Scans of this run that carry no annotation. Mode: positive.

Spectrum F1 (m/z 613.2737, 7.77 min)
516.291	0.20
498.281	0.43
480.270	0.56
462.260	1.00
337.247	0.40
319.237	0.22
227.175	0.09
227.140	0.17
213.161	0.12
209.129	0.21
208.061	0.16
199.145	0.14
185.130	0.11
159.115	0.13
157.099	0.12
145.099	0.10
133.099	0.09
126.020	0.71
119.084	0.10
107.084	0.09
105.068	0.10
95.084	0.10

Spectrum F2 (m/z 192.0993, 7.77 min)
192.099	0.15
146.094	1.00
131.047	0.06
129.068	0.05
120.079	0.34
118.064	0.09
107.047	0.05
105.068	0.17
103.053	0.09
91.053	0.04

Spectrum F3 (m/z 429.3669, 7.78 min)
189.125	0.22
165.089	0.35
149.094	1.00
121.099	0.05
93.069	0.04
81.069	0.05
69.069	0.04

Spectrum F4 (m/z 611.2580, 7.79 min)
531.303	0.24
514.276	0.65
496.264	0.28
478.256	1.00
460.245	0.38
353.241	0.09
335.231	0.56
317.222	0.17
253.153	0.10
235.145	0.15
227.139	0.17
225.161	0.11
211.145	0.10
209.130	0.09
208.061	0.25
183.114	0.14
169.099	0.12
157.099	0.11
145.098	0.09
126.020	0.76
119.084	0.10
86.095	0.08

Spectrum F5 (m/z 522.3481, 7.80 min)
522.348	0.39
504.339	0.09
184.071	1.00
124.998	0.29
104.105	0.95
98.983	0.05
86.095	0.54
71.072	0.06
60.080	0.15

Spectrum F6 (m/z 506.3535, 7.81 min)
506.353	1.00
373.268	0.21
355.258	0.28
240.096	0.08
184.071	0.36
181.023	0.12
145.099	0.04
124.998	0.51
107.084	0.05
105.068	0.04
104.106	0.98
98.983	0.06
95.084	0.05
93.068	0.04
86.095	0.74
81.069	0.07
71.072	0.12
60.080	0.18

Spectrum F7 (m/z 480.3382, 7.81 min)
480.338	1.00
240.096	0.08
184.071	0.36
181.023	0.13
165.089	0.16
124.998	0.54
104.106	0.96
98.983	0.06
95.084	0.04
86.095	0.86
71.072	0.11
69.069	0.04
60.080	0.17

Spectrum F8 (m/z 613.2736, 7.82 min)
516.292	0.18
498.281	0.46
480.271	0.63
462.260	1.00
337.248	0.33
319.237	0.15
227.176	0.07
227.140	0.14
213.161	0.10
209.130	0.19
208.061	0.11
199.145	0.12
185.130	0.09
159.115	0.12
157.099	0.11
145.099	0.09
126.020	0.64
119.084	0.09
107.084	0.08
105.068	0.09
93.069	0.07
81.069	0.07

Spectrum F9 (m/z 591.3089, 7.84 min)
591.307	0.18
467.234	0.07
466.223	0.17
392.864	0.04
343.160	0.36
303.167	0.26
301.150	1.00
299.134	0.13
273.155	0.11
241.128	0.04
211.119	0.05
180.099	0.46
164.068	0.07
136.074	0.07
124.074	0.10

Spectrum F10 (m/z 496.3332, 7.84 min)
496.332	0.30
478.320	0.06
184.071	1.00
124.998	0.23
104.105	0.62
86.095	0.42
60.080	0.12

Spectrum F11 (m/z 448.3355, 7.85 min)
430.324	0.11
166.084	0.58
150.097	0.05
149.094	0.24
120.079	1.00
95.084	0.04
93.069	0.04

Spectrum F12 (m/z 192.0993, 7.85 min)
192.100	0.16
146.094	1.00
129.068	0.07
120.079	0.31
118.063	0.08
107.048	0.04
105.068	0.14
103.053	0.09
91.053	0.04

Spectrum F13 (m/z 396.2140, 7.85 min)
355.188	0.71
337.177	0.96
335.162	0.25
333.144	0.08
257.081	0.05
142.976	0.04
132.100	0.44
119.921	0.04
95.084	0.04
90.947	0.06
86.095	1.00
81.069	0.06
72.936	0.06
70.957	0.08
69.069	0.05
67.053	0.05

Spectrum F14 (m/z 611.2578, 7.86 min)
531.301	0.24
514.276	0.67
496.266	0.28
478.255	1.00
460.244	0.39
353.241	0.16
335.232	0.62
317.222	0.14
253.156	0.08
235.145	0.12
227.140	0.09
223.145	0.10
209.130	0.13
208.061	0.25
185.130	0.08
183.114	0.12
157.099	0.10
145.099	0.08
126.020	0.75
119.084	0.11
95.084	0.09
81.069	0.08

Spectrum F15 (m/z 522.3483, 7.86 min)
522.348	0.40
504.339	0.07
184.071	1.00
124.998	0.31
104.105	0.87
86.095	0.49
71.072	0.06
60.080	0.14

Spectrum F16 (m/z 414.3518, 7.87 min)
396.342	0.14
350.336	0.04
271.149	0.05
132.100	0.62
86.095	1.00
81.069	0.04
69.069	0.06

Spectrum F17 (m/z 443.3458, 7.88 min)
443.345	0.17
425.335	0.07
205.119	0.10
191.104	0.06
177.088	0.07
165.089	1.00
163.109	0.08
149.094	0.13
137.094	0.08
123.115	0.05
121.100	0.04
109.100	0.11
107.084	0.04
95.084	0.17
83.084	0.05
81.069	0.23
69.069	0.11
67.053	0.08
57.069	0.05
55.054	0.07

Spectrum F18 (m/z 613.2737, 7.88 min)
516.291	0.19
498.281	0.53
480.270	0.61
462.260	1.00
337.247	0.41
319.237	0.19
227.175	0.07
227.140	0.17
213.161	0.10
209.129	0.20
208.061	0.13
199.145	0.13
171.114	0.07
159.114	0.13
157.099	0.11
145.099	0.08
133.099	0.07
126.020	0.65
119.084	0.09
107.084	0.10
95.084	0.08
81.069	0.09

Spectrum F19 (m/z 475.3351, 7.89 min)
475.336	0.18
429.330	0.09
411.318	0.07
205.120	0.16
203.103	0.05
191.104	0.08
177.088	0.05
175.110	0.04
165.089	1.00
163.109	0.08
149.094	0.13
137.094	0.07
123.115	0.04
121.100	0.05
109.100	0.10
107.084	0.05
95.084	0.16
93.068	0.05
81.069	0.16
69.069	0.10
67.053	0.05
55.054	0.08

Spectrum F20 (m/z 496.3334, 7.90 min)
496.332	0.37
478.322	0.07
184.071	1.00
165.089	0.04
124.998	0.28
104.105	0.82
86.095	0.48
71.072	0.04
60.080	0.15

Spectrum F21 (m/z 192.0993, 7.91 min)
192.099	0.19
146.094	1.00
131.047	0.04
129.068	0.10
120.079	0.27
118.064	0.09
107.047	0.06
105.068	0.15
103.053	0.07
91.053	0.05
79.053	0.06

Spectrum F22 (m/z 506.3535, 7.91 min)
506.353	0.99
373.267	0.56
355.257	0.73
240.096	0.06
213.160	0.07
184.070	0.39
181.023	0.13
161.130	0.07
159.115	0.08
145.099	0.09
133.099	0.09
124.998	0.52
121.099	0.07
119.084	0.08
105.068	0.09
104.105	1.00
98.983	0.10
95.084	0.14
86.095	0.98
81.069	0.12
71.072	0.08
60.080	0.16

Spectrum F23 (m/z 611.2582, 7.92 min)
531.304	0.19
514.276	0.72
496.263	0.29
478.256	1.00
460.243	0.31
443.345	0.09
335.231	0.49
317.221	0.14
253.154	0.11
235.144	0.12
227.140	0.18
209.129	0.10
208.061	0.18
199.146	0.12
183.114	0.11
169.100	0.09
165.089	0.15
157.100	0.12
126.020	0.76
95.084	0.12
86.095	0.18
81.069	0.09

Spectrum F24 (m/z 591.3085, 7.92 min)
591.310	0.24
567.563	0.05
467.229	0.15
466.227	0.19
343.160	0.43
303.165	0.20
301.150	1.00
300.138	0.05
299.134	0.13
273.155	0.12
211.120	0.04
180.100	0.53
164.068	0.07
124.074	0.08
120.079	0.06

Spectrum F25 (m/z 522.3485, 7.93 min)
522.348	0.33
504.338	0.07
184.071	1.00
124.998	0.23
104.106	0.71
86.095	0.38
71.072	0.05
60.080	0.13

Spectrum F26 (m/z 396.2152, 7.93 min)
355.188	0.76
337.177	1.00
335.162	0.33
333.144	0.06
253.867	0.06
203.016	0.08
132.100	0.16
130.977	0.06
95.084	0.06
86.095	0.23
81.069	0.10
77.902	0.05
72.936	0.07
60.081	0.05
55.054	0.05

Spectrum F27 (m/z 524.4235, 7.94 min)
443.345	0.20
425.335	0.07
387.283	0.17
205.119	0.07
184.071	1.00
165.089	0.38
149.094	0.04
124.998	0.19
104.105	0.05
95.084	0.06
86.095	0.29
81.069	0.07
60.080	0.07

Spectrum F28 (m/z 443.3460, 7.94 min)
443.346	0.19
425.336	0.06
205.119	0.10
191.104	0.06
177.088	0.07
165.089	1.00
163.109	0.09
151.073	0.05
149.094	0.13
137.131	0.04
137.094	0.06
123.115	0.07
119.084	0.06
109.099	0.13
95.084	0.18
83.084	0.06
81.069	0.22
69.069	0.13
67.053	0.09
55.054	0.07

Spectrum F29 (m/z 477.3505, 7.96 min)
459.338	0.06
441.330	0.07
205.119	0.09
191.104	0.06
177.088	0.08
165.089	1.00
163.109	0.06
149.094	0.11
137.094	0.07
135.115	0.04
123.115	0.06
121.099	0.05
109.100	0.13
107.084	0.07
95.084	0.19
93.069	0.06
83.084	0.07
81.069	0.19
69.069	0.10
67.053	0.10
55.054	0.07

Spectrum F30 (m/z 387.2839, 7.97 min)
387.285	0.29
359.251	0.07
341.273	0.06
205.119	0.10
203.102	0.05
189.125	0.11
177.088	0.12
165.089	1.00
163.109	0.11
149.094	0.27
137.094	0.09
123.115	0.10
119.084	0.07
109.100	0.18
107.084	0.09
105.068	0.18
95.084	0.21
93.068	0.09
81.069	0.40
69.069	0.11
67.053	0.11
55.054	0.12

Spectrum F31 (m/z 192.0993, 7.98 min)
192.099	0.13
146.094	1.00
129.068	0.07
120.079	0.29
118.064	0.09
107.047	0.05
105.068	0.16
103.053	0.08

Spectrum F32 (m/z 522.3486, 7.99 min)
522.349	0.30
504.338	0.07
184.071	1.00
124.998	0.24
104.106	0.63
86.095	0.46
81.069	0.04
71.072	0.04
60.080	0.15

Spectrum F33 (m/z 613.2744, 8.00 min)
516.290	0.16
498.281	0.45
480.271	0.57
462.260	1.00
337.247	0.39
319.237	0.21
227.140	0.15
213.161	0.12
209.129	0.23
208.061	0.14
199.145	0.15
185.130	0.10
171.114	0.10
159.114	0.13
157.099	0.10
145.099	0.09
126.020	0.70
119.084	0.09
107.084	0.08
105.068	0.10
95.084	0.08
81.069	0.09

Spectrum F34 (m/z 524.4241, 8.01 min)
443.345	0.22
425.334	0.07
387.283	0.16
205.119	0.04
184.071	1.00
165.089	0.35
124.998	0.16
104.106	0.10
95.084	0.06
86.095	0.31
81.069	0.06
60.080	0.05

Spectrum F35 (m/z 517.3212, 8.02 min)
517.323	1.00
251.089	0.05
123.115	0.15
87.114	0.05
81.068	0.08

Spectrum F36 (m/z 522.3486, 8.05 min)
522.347	0.39
504.337	0.08
184.071	1.00
124.998	0.27
104.105	0.87
86.095	0.54
71.072	0.05
60.080	0.15

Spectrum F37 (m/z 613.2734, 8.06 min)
516.291	0.18
498.281	0.41
480.270	0.56
462.260	1.00
337.247	0.34
319.238	0.21
227.140	0.15
213.160	0.12
209.129	0.22
208.061	0.15
199.145	0.14
185.130	0.09
171.115	0.08
159.114	0.12
157.099	0.10
145.099	0.10
126.020	0.71
119.084	0.09
107.084	0.10
105.069	0.10
95.084	0.10
81.069	0.10

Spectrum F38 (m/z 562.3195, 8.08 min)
562.318	0.22
503.246	0.27
104.106	1.00
86.095	0.25

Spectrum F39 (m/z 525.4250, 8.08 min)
507.357	0.07
185.074	0.15
184.071	1.00
124.998	0.31
105.109	0.15
104.105	1.00
87.098	0.07
86.095	0.55
71.072	0.06
60.080	0.16

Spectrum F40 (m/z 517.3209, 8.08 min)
517.324	1.00
306.935	0.08
116.117	0.07
104.916	0.07
81.069	0.14

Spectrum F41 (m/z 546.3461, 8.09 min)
546.346	0.36
487.273	0.29
341.300	0.05
184.070	0.12
146.979	0.12
104.105	1.00
86.095	0.24
71.085	0.06
71.072	0.05

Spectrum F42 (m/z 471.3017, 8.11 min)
471.301	1.00
167.118	0.06
133.084	0.12
89.058	0.20
85.100	0.08
73.027	0.05
71.085	0.16
68.081	0.06
57.069	0.12
52.026	0.05

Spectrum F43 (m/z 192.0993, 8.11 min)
192.099	0.18
146.094	1.00
129.068	0.07
120.079	0.32
118.064	0.09
105.068	0.16
103.053	0.11
91.053	0.06

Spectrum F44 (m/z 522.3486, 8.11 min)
522.347	0.47
504.339	0.06
184.071	0.99
124.998	0.24
104.105	1.00
86.095	0.54
71.072	0.07
60.080	0.17

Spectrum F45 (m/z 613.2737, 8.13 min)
516.291	0.17
498.280	0.48
480.271	0.58
462.260	1.00
337.247	0.34
319.238	0.17
227.176	0.10
227.140	0.13
213.161	0.09
209.129	0.14
208.060	0.12
199.145	0.11
185.129	0.08
171.114	0.07
159.114	0.09
157.099	0.07
145.099	0.09
126.020	0.61
119.084	0.07
107.084	0.07
95.084	0.07
81.069	0.08

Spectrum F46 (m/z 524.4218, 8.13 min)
506.352	0.08
184.071	1.00
165.088	0.05
124.998	0.27
104.105	0.95
86.095	0.52
71.072	0.07
60.080	0.16

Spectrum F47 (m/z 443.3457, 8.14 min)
443.346	0.19
425.333	0.05
205.119	0.10
189.125	0.05
179.067	0.08
177.088	0.10
165.089	1.00
163.109	0.09
151.073	0.09
149.094	0.18
137.094	0.07
135.078	0.04
119.084	0.07
109.099	0.14
107.084	0.05
95.084	0.17
83.084	0.05
81.069	0.23
69.069	0.12
67.053	0.08
57.069	0.05
55.054	0.05

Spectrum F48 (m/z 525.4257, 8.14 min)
507.356	0.06
185.074	0.17
184.071	0.96
165.089	0.08
124.998	0.32
105.109	0.14
104.106	1.00
87.098	0.08
86.095	0.50
71.072	0.06
60.080	0.18

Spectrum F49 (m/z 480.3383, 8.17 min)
480.337	1.00
444.349	0.07
388.286	0.06
240.096	0.08
184.071	0.35
181.023	0.11
177.088	0.05
166.092	0.09
165.089	0.42
149.094	0.07
124.998	0.54
109.099	0.07
104.105	0.95
98.983	0.06
95.084	0.10
86.095	0.77
81.069	0.10
71.072	0.11
69.069	0.09
60.080	0.14
57.069	0.04
55.054	0.04

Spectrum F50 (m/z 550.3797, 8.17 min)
550.378	0.47
532.369	0.07
184.071	1.00
124.998	0.26
104.105	0.91
86.095	0.50
71.072	0.05
60.080	0.17

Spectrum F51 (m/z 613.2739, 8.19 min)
516.290	0.19
498.280	0.45
480.271	0.57
462.260	1.00
337.247	0.33
319.237	0.18
227.140	0.16
213.160	0.11
209.129	0.21
208.061	0.18
199.145	0.16
185.130	0.09
159.114	0.11
157.099	0.12
145.099	0.09
133.099	0.10
126.020	0.74
119.084	0.10
107.084	0.12
105.068	0.09
95.084	0.09
81.069	0.10

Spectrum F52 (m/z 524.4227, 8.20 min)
506.353	0.08
443.344	0.05
184.071	1.00
165.089	0.07
124.998	0.26
104.106	0.94
86.095	0.49
71.072	0.06
60.080	0.15

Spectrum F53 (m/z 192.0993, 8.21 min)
192.099	0.16
146.094	1.00
129.068	0.09
120.079	0.31
118.063	0.11
117.056	0.05
107.048	0.05
105.068	0.15
103.053	0.11
91.053	0.06

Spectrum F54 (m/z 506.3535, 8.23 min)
506.353	0.94
373.268	0.35
355.258	0.40
240.096	0.06
213.161	0.09
184.071	0.42
181.024	0.16
159.115	0.05
135.115	0.06
133.099	0.06
124.998	0.50
121.099	0.06
119.084	0.11
107.084	0.09
105.068	0.13
104.105	1.00
93.068	0.06
86.095	0.79
81.069	0.08
71.072	0.08
60.080	0.17
55.054	0.05

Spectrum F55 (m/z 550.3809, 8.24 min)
550.377	0.49
532.367	0.05
386.303	0.05
349.213	0.04
326.007	0.05
322.306	0.06
311.705	0.05
184.071	1.00
165.089	0.12
145.047	0.04
124.998	0.27
108.046	0.06
104.105	0.83
86.095	0.54
85.027	0.04
81.069	0.05
71.072	0.05
60.080	0.14

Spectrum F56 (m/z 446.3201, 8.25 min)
428.358	0.10
182.079	0.73
166.092	0.09
165.088	0.31
165.052	0.44
149.130	0.04
149.094	0.06
147.042	0.08
137.094	0.05
136.074	1.00
123.042	0.21
120.079	0.04
119.047	0.22
95.084	0.09
91.053	0.13
81.069	0.11
69.069	0.07
67.053	0.05

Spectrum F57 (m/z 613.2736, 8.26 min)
516.292	0.17
498.281	0.43
480.270	0.58
462.260	1.00
337.247	0.31
319.237	0.17
227.176	0.10
227.140	0.14
213.160	0.12
209.129	0.18
208.061	0.13
199.145	0.08
185.130	0.08
171.114	0.07
159.115	0.12
157.099	0.07
145.099	0.09
133.099	0.08
126.020	0.71
119.084	0.08
107.084	0.12
81.069	0.08

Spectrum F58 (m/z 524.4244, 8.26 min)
506.352	0.07
443.346	0.07
184.071	1.00
165.089	0.12
124.998	0.26
104.106	0.90
86.095	0.48
71.072	0.04
60.080	0.14

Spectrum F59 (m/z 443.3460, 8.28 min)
443.346	0.25
425.336	0.07
205.120	0.10
203.103	0.05
191.104	0.07
189.125	0.06
179.068	0.27
177.088	0.09
165.089	1.00
163.109	0.09
151.073	0.08
149.094	0.17
137.094	0.07
121.099	0.05
109.100	0.12
107.084	0.05
95.084	0.20
83.084	0.08
81.069	0.22
69.069	0.13
67.053	0.09
55.054	0.08

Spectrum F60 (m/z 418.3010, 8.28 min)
418.301	0.71
400.287	0.09
205.120	0.10
177.088	0.05
166.092	0.05
165.089	1.00
164.081	0.33
137.094	0.09
136.086	0.12
121.063	0.08
81.069	0.05
67.053	0.04

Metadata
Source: Mus musculus
MS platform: Q Exactive
Study: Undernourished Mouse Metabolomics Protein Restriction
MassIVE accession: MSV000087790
